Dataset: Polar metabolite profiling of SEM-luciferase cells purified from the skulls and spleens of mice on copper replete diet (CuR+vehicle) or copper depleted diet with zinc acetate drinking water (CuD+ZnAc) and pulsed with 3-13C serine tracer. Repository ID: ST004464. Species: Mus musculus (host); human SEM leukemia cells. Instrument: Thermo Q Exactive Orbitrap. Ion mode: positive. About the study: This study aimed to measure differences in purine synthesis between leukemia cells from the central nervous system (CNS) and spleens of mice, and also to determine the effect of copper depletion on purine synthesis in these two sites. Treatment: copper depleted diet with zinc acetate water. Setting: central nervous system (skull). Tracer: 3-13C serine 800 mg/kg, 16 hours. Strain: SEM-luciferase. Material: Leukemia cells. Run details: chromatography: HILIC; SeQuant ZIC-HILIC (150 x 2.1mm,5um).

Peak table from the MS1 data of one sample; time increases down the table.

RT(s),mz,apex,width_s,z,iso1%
147,562.309,2.6e5,11,-,-
147,741.434,2.0e5,9,-,-
149,149.070,6.7e5,10,-,-
149,308.941,4.4e5,29,-,-
149,182.092,3.0e5,9,-,-
149,665.430,2.7e5,30,-,-
149,299.150,2.6e5,14,-,-
149,736.509,2.5e5,15,-,-
149,190.097,2.4e5,9,-,-
149,152.106,2.4e5,13,-,-
149,294.106,2.4e5,9,-,-
149,180.174,2.4e5,13,-,-
149,275.223,2.2e5,10,-,-
149,741.493,2.0e5,15,-,-
150,475.045,6.4e5,17,-,-
150,284.924,5.9e5,30,-,-
150,298.174,5.3e5,25,-,-
150,144.065,3.9e5,32,-,-
150,124.075,3.6e5,15,-,-
150,152.070,3.6e5,29,-,-
150,233.181,3.5e5,15,-,-
150,182.164,3.3e5,31,-,-
150,186.148,2.6e5,21,-,-
150,172.096,2.5e5,13,-,-
150,140.126,2.4e5,14,-,-
150,313.131,2.4e5,20,-,-
150,367.075,2.2e5,7,-,-
150,290.259,2.1e5,10,-,-
150,398.304,2.1e5,13,-,-
150,470.267,2.1e5,10,-,-
151,237.101,8.6e5,15,-,-
151,181.025,2.6e5,7,-,-
151,379.731,2.4e5,8,-,-
151,468.360,2.2e5,18,-,-
151,300.278,2.2e5,24,-,-
152,188.127,3.9e5,28,-,-
153,168.122,1.2e6,10,-,-
153,170.117,9.3e5,26,-,-
153,196.153,6.1e5,10,-,-
153,104.070,4.8e5,20,-,-
153,89.059,3.9e5,40,-,-
153,142.122,3.9e5,40,-,-
153,173.078,3.6e5,8,-,-
153,72.080,2.9e5,45,-,-
153,174.112,2.3e5,13,-,-
154,358.351,3.0e5,62,-,-
154,255.200,2.8e5,36,-,-
154,316.198,2.5e5,14,-,-
154,675.510,2.4e5,9,-,-
154,116.107,2.0e5,9,-,-
155,270.147,4.8e5,24,-,-
155,443.279,2.7e5,15,-,-
155,192.068,2.7e5,15,-,-
155,846.639,2.4e5,14,-,-
155,461.181,2.3e5,8,-,-
157,218.208,5.5e5,18,-,-
157,514.898,2.7e5,16,-,-
157,269.956,2.5e5,21,-,-
157,295.200,2.3e5,13,-,-
157,442.338,2.1e5,7,-,-
158,100.075,4.3e5,21,-,-
158,504.857,4.2e5,16,-,-
158,904.562,3.0e5,47,-,-
158,156.149,2.7e5,20,-,-
158,773.556,2.0e5,9,-,-
159,253.122,8.2e5,23,-,-
159,258.162,5.9e5,24,-,-
159,208.152,5.0e5,18,-,-
159,533.354,1.9e5,9,-,-
160,456.891,3.4e5,21,-,-
160,353.308,2.8e5,106,-,-
160,242.207,2.8e5,8,-,-
160,390.240,2.5e5,14,-,-
160,112.075,2.4e5,23,-,-
160,460.285,2.1e5,8,-,-
160,356.263,2.0e5,13,-,-
161,148.042,6.0e5,22,-,-
161,290.114,2.8e5,21,-,-
161,395.377,2.7e5,11,-,-
161,294.106,2.2e5,14,-,-
161,171.185,1.9e5,14,-,-
162,428.359,4.8e5,52,-,-
162,248.072,2.7e5,10,-,-
162,840.615,2.3e5,15,-,-
164,112.086,1.4e6,16,-,-
164,140.081,6.3e5,21,-,-
164,137.082,6.0e5,20,-,-
164,136.086,4.5e5,18,-,-
164,154.097,4.5e5,17,-,-
164,222.111,4.3e5,26,-,-
164,179.092,3.7e5,15,-,-
164,368.297,3.5e5,65,-,-
164,166.097,3.5e5,23,-,-
164,165.113,3.3e5,11,-,-
164,109.101,2.4e5,18,-,-
164,558.165,2.3e5,11,-,-
164,237.191,1.9e5,26,-,-
165,155.081,4.9e5,17,-,-
165,488.859,3.5e5,14,-,-
165,219.054,2.7e5,17,-,-
